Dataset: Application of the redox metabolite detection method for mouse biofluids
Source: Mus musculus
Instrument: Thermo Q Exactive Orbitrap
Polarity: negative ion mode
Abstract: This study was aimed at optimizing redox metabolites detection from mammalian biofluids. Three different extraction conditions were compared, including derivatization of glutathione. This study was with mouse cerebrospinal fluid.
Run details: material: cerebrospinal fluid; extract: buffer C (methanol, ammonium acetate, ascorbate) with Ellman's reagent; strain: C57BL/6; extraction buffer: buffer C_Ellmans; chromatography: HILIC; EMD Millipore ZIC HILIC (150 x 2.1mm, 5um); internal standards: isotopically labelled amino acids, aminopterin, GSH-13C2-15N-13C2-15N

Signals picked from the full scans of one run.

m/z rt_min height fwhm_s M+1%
215.033 8.01 1.7e5 24 -
211.001 8.01 1.3e5 15 -
152.996 8.01 8.9e4 15 -
94.925 8.04 2.9e5 24 -
332.063 8.04 2.2e5 5 9
133.014 8.04 1.6e5 30 -
144.002 8.04 1.0e5 23 -
162.041 8.04 7.8e4 77 -
146.867 8.04 6.5e4 15 -
238.007 8.04 6.1e4 13 -
173.093 8.04 5.4e4 10 -
330.919 8.04 4.7e4 14 -
339.074 8.06 2.7e5 9 16
135.024 8.06 1.9e5 12 -
135.024 8.06 1.2e5 9 -
269.014 8.06 7.8e4 15 -
383.968 8.06 5.3e4 16 -
293.068 8.06 4.4e4 6 -
369.013 8.06 3.8e4 4 -
350.054 8.08 8.6e4 12 21
364.070 8.08 4.1e4 15 -
308.067 8.09 5.9e5 8 -
334.047 8.09 4.1e5 18 -
353.054 8.09 3.4e5 12 14
365.054 8.09 2.9e5 15 11
316.991 8.09 2.3e5 10 14
228.009 8.09 2.2e5 29 -
206.031 8.09 2.0e5 98 -
334.059 8.09 1.7e5 14 -
352.070 8.09 1.4e5 10 5
308.052 8.09 1.3e5 12 -
145.008 8.09 1.3e5 7 -
352.057 8.09 1.1e5 7 -
383.064 8.09 9.6e4 6 -
323.079 8.09 8.7e4 16 -
364.058 8.09 8.6e4 6 -
562.954 8.09 8.0e4 12 -
318.047 8.09 6.2e4 12 -
152.884 8.09 6.1e4 26 -
199.025 8.09 6.0e4 6 -
194.986 8.09 5.4e4 10 -
380.065 8.09 5.4e4 20 -
136.863 8.09 5.1e4 6 -
139.023 8.09 5.0e4 15 -
353.090 8.09 4.9e4 4 -
222.999 8.09 4.8e4 14 -
268.018 8.09 4.4e4 4 -
365.010 8.09 4.2e4 20 -
384.961 8.09 4.0e4 11 -
422.996 8.09 3.8e4 4 -
316.036 8.09 3.5e4 4 -
310.998 8.11 1.1e5 12 -
382.080 8.11 3.6e4 10 -
327.057 8.11 7.4e5 13 15
137.034 8.11 3.3e5 12 -
320.998 8.11 3.3e5 16 -
75.009 8.11 2.4e5 19 -
213.982 8.11 2.4e5 44 -
182.010 8.11 1.6e5 95 -
357.068 8.11 1.3e5 12 -
230.998 8.11 7.1e4 17 -
200.020 8.11 7.1e4 24 -
271.067 8.11 6.7e4 6 -
217.030 8.11 6.5e4 17 -
185.969 8.11 6.3e4 9 -
338.078 8.11 6.3e4 9 -
150.887 8.11 6.2e4 10 -
267.008 8.11 4.8e4 9 -
246.057 8.11 4.7e4 12 -
152.035 8.11 4.6e4 13 -
287.039 8.11 4.5e4 15 -
224.941 8.11 4.4e4 9 -
185.987 8.11 4.2e4 7 -
277.037 8.11 4.1e4 3 -
98.967 8.14 8.2e5 24 -
117.019 8.14 4.9e5 76 -
92.928 8.14 3.5e5 24 -
332.063 8.14 3.3e5 3 -
281.051 8.14 3.3e5 11 12
145.008 8.14 2.0e5 10 -
181.985 8.14 2.0e5 19 -
157.037 8.14 1.9e5 18 -
411.978 8.14 1.3e5 15 30
192.989 8.14 1.3e5 18 -
204.981 8.14 8.3e4 10 -
205.485 8.14 7.3e4 6 -
144.870 8.14 6.7e4 13 -
245.007 8.14 6.3e4 20 -
349.040 8.14 5.3e4 7 -
249.042 8.14 5.0e4 12 -
171.066 8.14 4.8e4 10 -
239.004 8.16 1.9e5 13 -
167.987 8.16 1.6e5 16 -
250.981 8.16 1.4e5 16 48
364.978 8.16 7.9e4 13 -
227.480 8.16 6.0e4 8 -
245.043 8.16 5.7e4 8 -
96.922 8.16 4.0e4 9 -
287.980 8.16 3.9e4 4 -
288.041 8.16 3.8e4 10 -
229.987 8.19 4.9e5 3 -
260.993 8.19 4.8e5 3 4
155.000 8.19 3.3e5 7 -
161.009 8.19 3.2e5 38 -
350.976 8.19 3.0e5 3 -
155.993 8.19 2.5e5 7 -
321.985 8.19 2.5e5 2 -
273.959 8.19 2.1e5 16 -
276.988 8.19 1.9e5 6 -
275.013 8.19 1.6e5 5 -
458.910 8.19 1.5e5 4 -
398.957 8.19 1.3e5 2 -
275.980 8.19 1.3e5 4 -
273.976 8.19 1.2e5 2 -
303.975 8.19 1.1e5 10 -
323.043 8.19 1.1e5 9 -
216.993 8.19 1.0e5 15 -
409.044 8.19 1.0e5 4 -
520.963 8.19 9.2e4 2 -
381.049 8.19 7.5e4 3 -
584.978 8.19 7.4e4 4 -
322.003 8.19 7.0e4 15 -
248.978 8.19 6.0e4 6 -
154.088 8.19 5.8e4 6 -
116.007 8.19 5.7e4 15 -
336.982 8.19 5.5e4 7 -
261.980 8.19 5.3e4 4 -
156.968 8.19 5.3e4 21 -
381.970 8.19 4.7e4 5 -
408.967 8.19 4.6e4 13 -
198.954 8.19 3.8e4 8 -
408.047 8.19 3.7e4 4 -
270.252 8.19 3.7e4 4 -
426.937 8.21 6.4e5 4 11
586.993 8.21 2.4e5 3 18
362.993 8.21 1.2e5 4 -
364.991 8.21 1.1e5 6 -
416.948 8.21 9.9e4 3 -
365.975 8.21 5.8e4 3 -
410.960 8.21 5.7e4 5 -
531.942 8.21 4.8e4 3 -
625.951 8.21 4.2e4 4 -
138.020 8.21 6.1e5 29 -
332.063 8.21 5.4e5 3 14
197.808 8.21 3.3e5 13 -
180.991 8.21 3.3e5 17 -
214.997 8.21 3.2e5 15 -
195.811 8.21 2.8e5 9 -
289.037 8.21 2.0e5 8 -
199.805 8.21 1.9e5 9 -
302.052 8.21 1.8e5 3 -
132.868 8.21 1.5e5 26 -
160.842 8.21 1.5e5 15 -
182.988 8.21 1.4e5 12 -
363.942 8.21 6.4e4 14 -
506.981 8.21 6.2e4 13 -
314.052 8.21 5.8e4 4 -
422.996 8.21 5.8e4 4 -
124.992 8.21 4.8e4 6 -
319.048 8.21 4.6e4 10 -
345.028 8.21 4.5e4 11 -
311.912 8.21 4.1e4 17 -
338.045 8.21 3.8e4 12 -
224.083 8.21 3.6e4 3 -
145.009 8.24 2.4e5 12 -
145.009 8.24 1.7e5 6 -
318.064 8.24 1.3e5 9 -
319.031 8.24 7.7e4 7 -
178.992 8.24 7.3e4 20 -
533.974 8.24 7.1e4 21 -
217.048 8.24 6.3e4 11 -
112.012 8.24 6.0e4 9 -
209.989 8.24 5.4e4 6 -
317.068 8.24 4.7e4 5 -
291.036 8.26 2.1e5 9 13
144.007 8.26 1.2e5 21 -
204.981 8.26 7.1e4 8 -
249.991 8.26 6.3e4 12 -
568.942 8.26 4.2e4 18 -
227.008 8.26 3.6e4 5 -
337.041 8.29 2.2e5 20 -
202.973 8.29 5.5e4 12 -
86.025 8.29 5.3e4 23 -
379.033 8.29 4.3e4 12 -
379.007 8.29 4.3e4 5 -
309.916 8.31 2.9e5 23 -
80.965 8.31 2.2e5 159 -
145.023 8.31 6.4e4 11 -
321.985 8.31 5.4e4 5 -
390.982 8.31 5.1e4 6 -
93.019 8.31 4.5e4 9 -
187.098 8.31 4.2e4 36 -
222.992 8.31 3.9e4 14 -
381.085 8.31 3.8e4 17 -
88.004 8.34 4.1e5 36 -
88.040 8.34 3.4e5 23 -
791.945 8.34 3.2e5 6 -
258.985 8.34 2.3e5 5 -
229.987 8.34 1.5e5 5 -
160.025 8.34 1.4e5 24 -
